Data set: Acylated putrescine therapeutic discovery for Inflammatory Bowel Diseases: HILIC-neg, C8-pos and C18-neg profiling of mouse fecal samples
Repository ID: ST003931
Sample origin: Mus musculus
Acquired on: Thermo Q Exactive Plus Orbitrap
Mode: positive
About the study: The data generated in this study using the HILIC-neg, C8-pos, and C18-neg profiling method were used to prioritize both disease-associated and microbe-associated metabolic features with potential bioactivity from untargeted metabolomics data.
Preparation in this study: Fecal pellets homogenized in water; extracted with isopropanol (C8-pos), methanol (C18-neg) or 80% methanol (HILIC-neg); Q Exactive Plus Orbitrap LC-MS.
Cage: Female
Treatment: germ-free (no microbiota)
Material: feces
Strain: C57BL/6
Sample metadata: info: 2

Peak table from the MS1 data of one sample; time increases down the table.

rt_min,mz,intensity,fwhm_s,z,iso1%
3.63,509.357,3.6e5,2,1,27
3.63,256.191,2.9e5,4,-,-
3.63,241.180,2.3e5,4,-,-
3.63,430.293,2.2e5,2,-,-
3.63,401.338,1.1e6,3,1,25
3.63,482.227,3.6e5,6,1,28
3.64,464.284,6.8e5,3,1,38
3.64,517.332,4.8e5,3,1,37
3.64,482.294,2.4e5,3,-,-
3.64,390.301,2.4e5,4,1,29
3.64,243.196,7.6e5,3,1,13
3.64,700.334,4.7e5,3,1,37
3.64,722.316,3.6e5,2,1,39
3.65,298.178,4.0e5,4,-,-
3.65,537.322,3.2e5,3,-,-
3.65,501.307,2.6e5,3,-,-
3.65,279.094,2.6e5,3,-,-
3.65,678.353,2.4e5,3,1,36
3.65,563.290,7.6e5,4,1,34
3.65,383.243,4.5e5,3,-,-
3.65,510.273,3.4e5,3,1,37
3.65,689.348,3.1e5,2,1,34
3.65,588.396,1.3e6,3,1,29
3.65,378.213,1.1e6,3,1,15
3.65,455.262,3.9e5,4,1,24
3.65,318.275,2.7e5,3,-,-
3.66,487.288,7.0e5,3,1,21
3.66,242.175,5.0e5,10,-,-
3.66,234.185,3.1e5,3,-,-
3.66,355.246,2.7e5,3,-,-
3.67,450.307,2.3e5,3,1,28
3.67,632.422,8.7e5,3,1,34
3.67,676.449,5.1e5,3,1,33
3.68,512.344,7.3e5,3,1,26
3.68,316.248,3.8e5,4,1,23
3.68,392.210,3.6e5,5,-,-
3.68,571.312,2.5e5,5,1,24
3.68,340.248,2.4e5,3,-,-
3.69,298.199,1.4e6,3,1,15
3.69,251.000,1.0e6,3,-,-
